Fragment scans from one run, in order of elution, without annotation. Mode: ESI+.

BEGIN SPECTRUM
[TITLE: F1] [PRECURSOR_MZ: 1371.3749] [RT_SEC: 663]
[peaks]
662.986[8]
663.659[9]
664.668[8]
704.867[11]
705.786[8]
708.726[100]
709.732[56]
710.733[26]
1128.931[8]
1168.266[10]
END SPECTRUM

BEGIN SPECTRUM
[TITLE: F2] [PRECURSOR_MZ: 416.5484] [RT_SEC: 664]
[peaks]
144.084[96]
267.176[64]
273.270[85]
321.330[74]
338.134[82]
371.415[65]
372.355[61]
373.349[76]
373.457[62]
414.447[100]
END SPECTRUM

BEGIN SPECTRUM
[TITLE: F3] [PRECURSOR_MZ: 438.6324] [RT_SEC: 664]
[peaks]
114.863[100]
124.125[86]
124.161[86]
140.183[71]
140.873[88]
149.027[74]
205.092[81]
242.306[62]
402.461[82]
425.319[69]
END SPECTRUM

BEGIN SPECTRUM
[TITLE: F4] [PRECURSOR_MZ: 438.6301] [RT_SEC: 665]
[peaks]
142.078[74]
144.097[100]
183.118[80]
227.111[91]
373.186[70]
375.351[71]
394.430[84]
413.303[78]
432.700[81]
436.305[70]
END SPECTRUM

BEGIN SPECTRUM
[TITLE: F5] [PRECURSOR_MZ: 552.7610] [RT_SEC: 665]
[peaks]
97.130[17]
311.386[33]
465.667[19]
492.692[44]
493.700[16]
507.708[15]
510.711[44]
511.708[16]
534.717[32]
550.789[100]
END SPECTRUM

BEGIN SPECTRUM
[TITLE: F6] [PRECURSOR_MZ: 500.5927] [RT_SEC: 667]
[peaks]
109.118[7]
124.104[15]
133.118[7]
147.140[6]
177.148[7]
214.272[7]
417.425[6]
441.378[7]
498.654[8]
500.590[100]
END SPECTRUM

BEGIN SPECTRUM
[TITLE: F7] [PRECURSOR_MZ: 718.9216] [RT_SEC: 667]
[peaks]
150.092[20]
184.099[57]
575.588[46]
576.592[33]
577.598[56]
578.613[55]
716.684[23]
716.892[21]
716.912[22]
718.922[100]
END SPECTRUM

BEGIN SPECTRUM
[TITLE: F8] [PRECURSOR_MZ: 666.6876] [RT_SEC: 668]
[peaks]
163.085[9]
247.260[10]
252.286[25]
253.295[12]
264.287[100]
265.289[16]
282.300[16]
283.334[16]
510.601[24]
511.607[22]
END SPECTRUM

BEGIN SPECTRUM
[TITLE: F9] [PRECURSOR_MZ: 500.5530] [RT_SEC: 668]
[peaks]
132.111[12]
179.201[14]
255.205[12]
255.307[19]
256.311[15]
497.584[43]
498.539[23]
498.595[31]
498.672[13]
500.556[100]
END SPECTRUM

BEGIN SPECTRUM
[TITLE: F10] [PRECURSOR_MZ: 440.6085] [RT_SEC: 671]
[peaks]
109.130[68]
135.085[93]
137.180[100]
139.122[71]
195.155[92]
195.241[78]
262.241[78]
337.295[83]
354.251[68]
355.299[68]
END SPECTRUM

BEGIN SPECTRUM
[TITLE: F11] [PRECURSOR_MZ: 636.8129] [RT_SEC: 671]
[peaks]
143.120[36]
211.270[40]
464.666[68]
482.672[45]
495.575[41]
520.736[50]
618.800[43]
634.774[46]
634.837[42]
634.909[100]
END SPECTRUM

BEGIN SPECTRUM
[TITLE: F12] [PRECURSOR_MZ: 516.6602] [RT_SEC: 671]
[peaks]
50.987[11]
95.110[11]
107.103[14]
111.107[16]
148.166[12]
470.521[11]
500.685[16]
513.670[16]
513.717[30]
514.682[100]
END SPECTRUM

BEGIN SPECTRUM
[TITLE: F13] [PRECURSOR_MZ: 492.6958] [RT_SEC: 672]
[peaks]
140.187[36]
166.147[28]
223.163[32]
428.417[34]
464.665[28]
489.472[39]
490.510[30]
490.552[38]
490.676[100]
492.697[95]
END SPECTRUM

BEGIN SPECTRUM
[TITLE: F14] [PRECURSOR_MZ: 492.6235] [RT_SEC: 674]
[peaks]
126.155[25]
179.154[27]
226.283[39]
240.300[52]
254.321[100]
284.342[25]
361.241[26]
454.558[46]
490.568[33]
490.601[46]
END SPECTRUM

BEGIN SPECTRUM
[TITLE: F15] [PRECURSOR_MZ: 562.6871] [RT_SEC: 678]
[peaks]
124.123[25]
149.063[19]
176.121[15]
548.766[13]
559.541[14]
559.596[15]
559.687[19]
560.670[13]
560.743[19]
562.692[100]
END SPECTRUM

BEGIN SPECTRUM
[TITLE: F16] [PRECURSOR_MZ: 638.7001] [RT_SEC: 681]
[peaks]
252.303[25]
253.311[12]
254.316[8]
264.304[100]
265.308[27]
282.319[37]
283.305[15]
590.694[8]
602.671[9]
635.820[8]
END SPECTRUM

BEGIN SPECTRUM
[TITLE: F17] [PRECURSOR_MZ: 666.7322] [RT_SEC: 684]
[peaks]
252.303[28]
253.307[14]
264.303[100]
265.305[34]
282.317[27]
283.299[14]
284.307[11]
630.711[20]
631.704[11]
648.738[11]
END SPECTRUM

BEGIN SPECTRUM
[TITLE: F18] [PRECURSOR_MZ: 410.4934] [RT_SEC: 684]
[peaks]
146.116[30]
158.176[100]
159.147[31]
159.192[31]
162.072[31]
172.204[35]
230.764[33]
233.269[52]
359.414[31]
410.495[86]
END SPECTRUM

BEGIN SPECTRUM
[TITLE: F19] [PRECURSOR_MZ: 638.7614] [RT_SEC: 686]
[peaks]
247.296[9]
255.290[7]
264.330[100]
265.332[17]
282.344[26]
283.328[14]
283.352[13]
284.342[7]
495.556[9]
635.879[9]
END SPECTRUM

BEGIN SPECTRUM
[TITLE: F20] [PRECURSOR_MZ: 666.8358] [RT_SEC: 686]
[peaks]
109.135[23]
283.342[25]
284.349[21]
310.373[22]
495.409[20]
510.708[100]
511.716[31]
522.761[24]
630.811[44]
631.802[23]
END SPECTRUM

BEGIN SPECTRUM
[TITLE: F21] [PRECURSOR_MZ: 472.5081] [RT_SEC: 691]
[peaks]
98.065[17]
109.104[12]
135.008[13]
195.117[13]
267.215[16]
297.237[14]
469.555[48]
470.542[24]
470.575[29]
472.507[100]
END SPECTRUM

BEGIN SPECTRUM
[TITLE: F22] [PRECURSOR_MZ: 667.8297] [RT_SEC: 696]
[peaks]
93.107[25]
98.055[29]
132.145[27]
144.153[26]
282.354[98]
369.449[25]
510.703[100]
511.707[67]
618.797[30]
630.793[44]
END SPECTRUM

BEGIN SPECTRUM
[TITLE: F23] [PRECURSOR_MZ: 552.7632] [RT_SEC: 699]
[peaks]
283.340[39]
311.379[33]
482.670[33]
492.689[70]
493.692[31]
534.713[43]
535.718[46]
536.714[27]
550.781[100]
552.763[50]
END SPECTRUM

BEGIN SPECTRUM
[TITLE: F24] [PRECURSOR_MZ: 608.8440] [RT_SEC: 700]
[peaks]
313.362[74]
482.668[59]
506.717[83]
520.732[100]
521.729[60]
554.748[61]
590.755[58]
606.607[59]
606.741[89]
608.841[58]
END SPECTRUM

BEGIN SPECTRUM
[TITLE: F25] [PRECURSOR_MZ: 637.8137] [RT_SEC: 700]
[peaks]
109.131[43]
125.107[45]
167.195[41]
337.376[92]
466.669[60]
510.708[63]
520.732[56]
634.904[67]
635.786[43]
635.906[100]
END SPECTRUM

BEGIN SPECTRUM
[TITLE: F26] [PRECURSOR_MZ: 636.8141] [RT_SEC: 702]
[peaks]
133.106[54]
138.144[47]
337.370[92]
339.385[55]
482.676[54]
510.705[85]
580.757[50]
634.751[71]
634.786[78]
634.914[100]
END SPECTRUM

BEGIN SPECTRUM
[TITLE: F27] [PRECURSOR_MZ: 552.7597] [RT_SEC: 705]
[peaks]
311.382[20]
492.686[100]
493.689[41]
511.707[27]
534.712[53]
535.717[22]
536.729[32]
550.652[29]
550.776[76]
552.762[40]
END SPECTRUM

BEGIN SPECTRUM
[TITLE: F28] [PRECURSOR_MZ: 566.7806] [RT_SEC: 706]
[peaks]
255.087[31]
279.212[27]
492.685[32]
507.704[32]
510.703[100]
520.728[95]
521.739[28]
564.790[37]
564.807[30]
566.777[70]
END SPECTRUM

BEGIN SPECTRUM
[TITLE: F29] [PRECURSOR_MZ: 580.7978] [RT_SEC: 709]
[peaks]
125.107[40]
170.901[39]
482.673[42]
492.688[60]
520.736[100]
521.728[34]
522.750[82]
538.749[60]
562.756[82]
578.866[37]
END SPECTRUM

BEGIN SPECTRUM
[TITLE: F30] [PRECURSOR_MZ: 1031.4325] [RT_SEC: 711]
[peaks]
466.668[12]
482.666[14]
483.665[6]
510.708[4]
511.742[4]
522.747[100]
522.840[7]
523.751[44]
524.751[15]
525.743[4]
END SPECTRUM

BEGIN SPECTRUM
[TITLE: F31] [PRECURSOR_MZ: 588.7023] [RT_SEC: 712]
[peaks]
137.146[18]
219.279[14]
278.225[13]
322.305[10]
454.654[12]
508.680[10]
526.414[12]
565.191[10]
586.747[10]
588.698[100]
END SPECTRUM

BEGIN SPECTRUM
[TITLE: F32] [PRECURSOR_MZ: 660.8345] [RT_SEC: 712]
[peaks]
164.058[14]
165.148[16]
237.286[15]
510.712[24]
511.838[12]
521.608[12]
523.749[16]
589.717[13]
658.815[27]
660.836[100]
END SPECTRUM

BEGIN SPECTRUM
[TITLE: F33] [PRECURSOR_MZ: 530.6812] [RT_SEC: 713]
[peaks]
119.011[15]
124.118[15]
161.181[17]
166.140[16]
249.302[15]
527.690[19]
528.318[20]
528.702[100]
529.150[17]
530.688[44]
END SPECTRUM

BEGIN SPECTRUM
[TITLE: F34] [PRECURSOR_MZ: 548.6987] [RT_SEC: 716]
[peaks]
121.134[34]
155.165[36]
210.045[35]
333.370[35]
492.686[59]
508.696[100]
509.765[35]
510.698[59]
534.714[49]
545.733[56]
END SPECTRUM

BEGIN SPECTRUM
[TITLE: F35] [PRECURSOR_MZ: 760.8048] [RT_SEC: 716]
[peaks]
82.943[7]
125.038[5]
184.125[100]
185.129[11]
466.666[11]
482.669[14]
483.670[6]
508.686[5]
522.749[7]
760.796[5]
END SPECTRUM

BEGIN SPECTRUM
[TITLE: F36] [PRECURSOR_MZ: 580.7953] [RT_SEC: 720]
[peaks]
157.146[31]
492.680[44]
494.698[34]
510.694[39]
520.730[100]
521.734[58]
522.739[59]
538.743[68]
562.754[77]
578.822[56]
END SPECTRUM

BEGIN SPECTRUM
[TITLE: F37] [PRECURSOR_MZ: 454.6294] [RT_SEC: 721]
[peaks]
106.118[96]
127.072[100]
176.113[81]
189.073[92]
253.080[83]
259.233[83]
310.883[84]
329.277[80]
432.062[80]
452.650[87]
END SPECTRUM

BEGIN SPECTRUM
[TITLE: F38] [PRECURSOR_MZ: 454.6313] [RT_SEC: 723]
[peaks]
101.092[74]
195.105[62]
207.252[67]
275.965[69]
321.326[69]
344.343[93]
385.738[66]
394.277[100]
395.364[65]
452.667[67]
END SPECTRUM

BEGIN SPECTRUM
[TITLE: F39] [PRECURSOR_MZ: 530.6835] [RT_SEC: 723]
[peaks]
134.110[14]
165.176[14]
166.146[22]
191.182[14]
232.134[13]
245.229[18]
350.770[15]
510.711[14]
528.704[100]
530.683[80]
END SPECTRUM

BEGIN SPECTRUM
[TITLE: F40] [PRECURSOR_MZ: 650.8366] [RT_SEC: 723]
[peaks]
141.149[75]
153.171[62]
209.191[64]
265.181[62]
305.304[71]
393.484[64]
538.759[76]
634.808[70]
648.816[84]
650.839[100]
END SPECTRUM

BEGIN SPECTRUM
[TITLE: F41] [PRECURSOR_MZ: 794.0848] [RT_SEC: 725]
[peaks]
124.121[11]
217.222[12]
467.669[14]
508.695[100]
509.699[52]
510.710[18]
522.750[15]
523.754[28]
588.707[15]
790.778[16]
END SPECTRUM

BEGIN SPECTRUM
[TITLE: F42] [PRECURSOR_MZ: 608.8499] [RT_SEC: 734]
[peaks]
101.138[49]
125.106[52]
226.083[49]
247.311[50]
482.668[66]
492.693[66]
520.733[63]
554.750[49]
590.791[100]
606.880[79]
END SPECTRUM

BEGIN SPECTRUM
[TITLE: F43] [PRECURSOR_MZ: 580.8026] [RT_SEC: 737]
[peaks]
492.692[75]
520.737[100]
521.736[37]
522.744[51]
523.752[39]
536.730[41]
538.749[35]
562.756[78]
563.757[39]
578.832[55]
END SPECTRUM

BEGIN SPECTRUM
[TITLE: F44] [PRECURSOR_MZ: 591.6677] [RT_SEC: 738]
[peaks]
141.104[12]
280.335[12]
313.110[12]
319.243[12]
492.667[13]
520.739[18]
588.718[18]
589.620[15]
589.697[15]
591.665[100]
END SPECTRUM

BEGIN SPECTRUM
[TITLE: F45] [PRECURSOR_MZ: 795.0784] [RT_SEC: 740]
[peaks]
184.126[8]
287.242[10]
508.689[100]
509.692[30]
510.707[21]
522.746[11]
523.744[10]
536.725[8]
591.654[8]
795.077[8]
END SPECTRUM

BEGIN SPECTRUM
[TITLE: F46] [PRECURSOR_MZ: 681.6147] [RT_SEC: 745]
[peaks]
132.139[11]
325.165[9]
381.247[26]
399.257[10]
437.325[18]
482.662[12]
510.701[11]
513.385[16]
617.694[9]
681.618[100]
END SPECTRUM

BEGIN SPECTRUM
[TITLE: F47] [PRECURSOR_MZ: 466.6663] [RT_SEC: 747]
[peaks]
123.149[2]
135.037[2]
233.181[2]
345.252[2]
370.994[2]
407.305[2]
442.492[2]
452.252[3]
464.650[2]
466.667[100]
END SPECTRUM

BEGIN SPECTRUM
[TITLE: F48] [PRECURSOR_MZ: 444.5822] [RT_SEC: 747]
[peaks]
113.110[79]
163.043[84]
205.221[95]
260.197[85]
273.259[80]
299.253[80]
317.199[85]
371.446[100]
442.320[89]
442.467[89]
END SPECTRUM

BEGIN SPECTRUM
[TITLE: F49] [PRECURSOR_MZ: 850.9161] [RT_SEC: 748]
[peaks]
97.129[14]
482.667[13]
495.704[13]
510.709[18]
522.745[21]
523.748[17]
551.655[16]
575.660[17]
784.815[15]
850.915[100]
END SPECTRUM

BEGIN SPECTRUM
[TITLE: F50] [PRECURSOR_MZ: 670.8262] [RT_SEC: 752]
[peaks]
111.127[10]
124.126[13]
166.148[25]
283.350[11]
327.228[9]
376.453[10]
391.400[10]
500.164[10]
668.831[12]
670.826[100]
END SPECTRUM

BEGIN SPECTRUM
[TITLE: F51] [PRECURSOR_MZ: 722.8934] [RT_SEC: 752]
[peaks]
184.132[45]
523.767[32]
579.726[20]
627.767[20]
719.048[21]
719.078[24]
720.056[52]
720.861[25]
721.053[29]
722.892[100]
END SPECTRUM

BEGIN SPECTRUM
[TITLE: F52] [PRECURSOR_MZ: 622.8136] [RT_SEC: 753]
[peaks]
118.125[58]
492.739[54]
509.716[55]
510.719[72]
520.753[95]
538.762[100]
586.787[56]
604.803[51]
619.798[62]
620.794[93]
END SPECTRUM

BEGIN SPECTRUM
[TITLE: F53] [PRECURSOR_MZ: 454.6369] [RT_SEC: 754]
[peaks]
109.106[76]
120.023[100]
133.144[76]
172.909[89]
192.206[73]
239.943[89]
294.003[71]
294.340[84]
402.699[75]
434.407[84]
END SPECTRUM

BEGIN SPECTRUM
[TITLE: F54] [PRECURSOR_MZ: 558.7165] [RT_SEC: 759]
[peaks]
193.234[16]
257.219[14]
279.245[14]
324.251[14]
405.368[13]
520.728[14]
555.729[22]
556.736[100]
556.825[16]
558.715[37]
END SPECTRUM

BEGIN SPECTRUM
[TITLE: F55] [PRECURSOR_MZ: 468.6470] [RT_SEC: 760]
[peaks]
97.131[5]
98.125[6]
141.148[5]
183.144[6]
285.338[5]
435.979[5]
448.694[6]
450.726[5]
466.405[6]
466.666[100]
END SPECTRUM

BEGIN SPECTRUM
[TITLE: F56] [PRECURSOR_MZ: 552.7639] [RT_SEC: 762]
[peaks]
170.958[26]
465.652[39]
466.658[28]
492.692[100]
493.691[45]
510.707[79]
518.723[35]
550.760[63]
550.802[39]
552.763[80]
END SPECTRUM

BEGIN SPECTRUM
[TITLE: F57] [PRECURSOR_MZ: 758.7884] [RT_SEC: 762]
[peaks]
167.141[6]
184.125[100]
185.139[7]
482.666[22]
483.672[6]
522.745[11]
619.692[6]
755.979[5]
756.699[5]
758.790[6]
END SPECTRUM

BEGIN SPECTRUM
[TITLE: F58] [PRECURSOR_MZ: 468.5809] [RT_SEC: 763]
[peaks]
197.158[66]
212.266[57]
226.283[65]
230.278[81]
240.303[92]
244.296[100]
254.320[96]
268.336[88]
338.876[57]
373.787[69]
END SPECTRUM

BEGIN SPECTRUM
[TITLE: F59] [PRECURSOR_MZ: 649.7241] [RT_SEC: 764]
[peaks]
221.253[6]
252.300[21]
253.310[9]
264.307[100]
265.307[21]
266.317[9]
282.320[25]
283.330[5]
646.712[13]
647.707[7]
END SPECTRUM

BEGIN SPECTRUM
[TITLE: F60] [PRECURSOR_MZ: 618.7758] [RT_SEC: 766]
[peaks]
139.122[13]
147.969[14]
163.193[12]
205.164[24]
252.292[12]
275.198[14]
314.373[13]
335.365[12]
616.746[21]
618.776[100]
END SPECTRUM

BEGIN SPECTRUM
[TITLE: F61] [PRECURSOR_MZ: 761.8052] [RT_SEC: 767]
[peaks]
184.124[100]
185.127[25]
482.666[38]
483.673[24]
494.706[15]
496.715[15]
510.718[13]
757.652[15]
758.785[23]
761.810[25]
END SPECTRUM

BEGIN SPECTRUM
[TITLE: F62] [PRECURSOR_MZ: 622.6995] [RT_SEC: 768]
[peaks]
252.300[12]
264.304[100]
265.309[23]
282.319[28]
282.353[12]
284.330[8]
340.404[6]
520.648[5]
619.685[7]
620.663[8]
END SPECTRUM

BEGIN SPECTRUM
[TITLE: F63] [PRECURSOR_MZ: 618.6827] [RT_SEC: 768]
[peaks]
97.126[13]
165.110[14]
196.140[15]
234.207[13]
249.258[13]
264.305[100]
284.342[20]
604.685[14]
616.650[20]
618.683[72]
END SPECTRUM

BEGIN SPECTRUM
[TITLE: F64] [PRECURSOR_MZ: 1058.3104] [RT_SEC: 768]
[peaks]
166.118[5]
195.067[4]
225.217[4]
406.170[4]
521.620[6]
522.669[100]
523.673[51]
524.667[13]
525.656[5]
1055.789[4]
END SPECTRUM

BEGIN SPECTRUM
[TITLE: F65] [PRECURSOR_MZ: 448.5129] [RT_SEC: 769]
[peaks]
107.100[11]
124.106[9]
140.922[9]
147.112[12]
207.121[9]
331.230[11]
341.251[10]
363.227[9]
445.521[11]
448.515[100]
END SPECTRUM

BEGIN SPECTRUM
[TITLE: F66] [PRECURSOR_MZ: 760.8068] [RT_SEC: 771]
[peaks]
123.919[5]
184.126[100]
185.129[12]
186.131[6]
480.697[6]
482.670[13]
483.675[7]
492.711[5]
538.749[5]
760.808[6]
END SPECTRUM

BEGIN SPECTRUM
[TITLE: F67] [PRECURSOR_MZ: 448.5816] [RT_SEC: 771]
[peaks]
124.125[70]
135.157[65]
142.161[72]
165.163[59]
227.012[59]
265.216[65]
276.199[64]
302.289[74]
338.677[100]
445.530[78]
END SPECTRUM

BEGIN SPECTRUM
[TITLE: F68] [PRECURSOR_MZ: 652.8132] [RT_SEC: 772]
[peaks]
93.131[76]
165.214[84]
211.265[71]
233.291[71]
262.322[72]
296.150[70]
314.832[87]
482.680[82]
617.794[100]
650.950[74]
END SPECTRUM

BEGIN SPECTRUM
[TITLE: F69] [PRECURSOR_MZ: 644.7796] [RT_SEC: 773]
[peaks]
110.100[8]
200.258[8]
265.191[8]
285.123[9]
311.218[8]
412.432[7]
627.799[13]
642.112[8]
642.782[8]
644.779[100]
END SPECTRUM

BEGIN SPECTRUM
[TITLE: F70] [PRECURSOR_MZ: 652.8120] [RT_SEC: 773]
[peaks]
110.105[69]
113.127[66]
118.116[52]
140.120[52]
169.213[53]
180.909[62]
184.157[59]
494.717[54]
525.718[55]
616.788[100]
END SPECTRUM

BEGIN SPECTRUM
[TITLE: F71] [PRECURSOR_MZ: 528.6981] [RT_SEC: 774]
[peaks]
176.868[11]
226.065[10]
337.417[10]
490.677[10]
491.671[10]
509.701[14]
525.740[100]
525.828[9]
526.733[27]
528.696[32]
END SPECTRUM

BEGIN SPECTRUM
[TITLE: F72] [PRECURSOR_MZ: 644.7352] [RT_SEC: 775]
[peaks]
109.121[12]
124.110[21]
173.105[14]
262.307[17]
282.336[21]
284.354[12]
363.390[14]
510.666[24]
642.727[22]
644.733[100]
END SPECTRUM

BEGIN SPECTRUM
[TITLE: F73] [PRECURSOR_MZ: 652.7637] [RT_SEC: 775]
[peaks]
264.326[100]
265.329[14]
266.334[7]
270.335[7]
282.342[21]
370.438[9]
378.410[7]
537.692[11]
616.742[7]
632.759[7]
END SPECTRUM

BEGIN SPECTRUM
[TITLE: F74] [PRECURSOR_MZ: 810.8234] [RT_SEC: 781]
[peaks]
184.123[100]
185.126[35]
208.058[16]
482.669[14]
494.699[15]
510.703[17]
538.747[19]
674.790[23]
808.807[26]
810.829[35]
END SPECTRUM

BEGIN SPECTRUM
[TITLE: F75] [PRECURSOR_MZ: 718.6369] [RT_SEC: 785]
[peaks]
184.097[97]
184.128[12]
263.272[16]
341.338[11]
347.199[11]
575.585[100]
576.587[46]
577.596[90]
578.602[64]
579.606[16]
END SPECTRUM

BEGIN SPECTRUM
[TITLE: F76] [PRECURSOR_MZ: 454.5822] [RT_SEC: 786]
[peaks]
90.959[30]
116.108[29]
117.087[28]
151.070[31]
202.260[28]
223.253[28]
230.291[100]
258.325[48]
260.141[28]
392.810[29]
END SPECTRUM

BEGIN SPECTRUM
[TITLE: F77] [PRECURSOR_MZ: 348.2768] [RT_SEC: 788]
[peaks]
148.115[33]
190.132[8]
206.174[11]
207.165[8]
230.181[100]
231.186[18]
248.195[11]
258.246[7]
272.196[8]
309.177[8]
END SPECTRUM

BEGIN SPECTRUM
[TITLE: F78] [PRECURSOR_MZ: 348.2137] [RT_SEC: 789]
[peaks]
148.086[53]
165.118[11]
166.101[9]
206.139[17]
207.122[9]
230.138[100]
230.177[17]
231.140[38]
249.133[9]
320.167[10]
END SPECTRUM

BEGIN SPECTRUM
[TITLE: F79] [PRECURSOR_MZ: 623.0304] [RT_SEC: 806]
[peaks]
465.817[19]
467.157[18]
475.109[16]
478.000[19]
495.988[15]
498.847[19]
512.814[16]
540.008[29]
540.999[16]
623.036[100]
END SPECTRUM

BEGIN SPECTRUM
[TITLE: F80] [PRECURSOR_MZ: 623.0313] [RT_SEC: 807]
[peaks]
354.878[35]
448.776[42]
468.870[37]
471.333[39]
479.939[39]
483.958[36]
540.002[71]
561.022[38]
574.478[36]
623.039[100]
END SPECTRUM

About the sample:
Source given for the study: Pseudomonas aeruginosa group
Instrument: maXis
Material: sputum culture in artificial CF medium
Setting: pH 7
Project: WinCF pH Experiments
Repository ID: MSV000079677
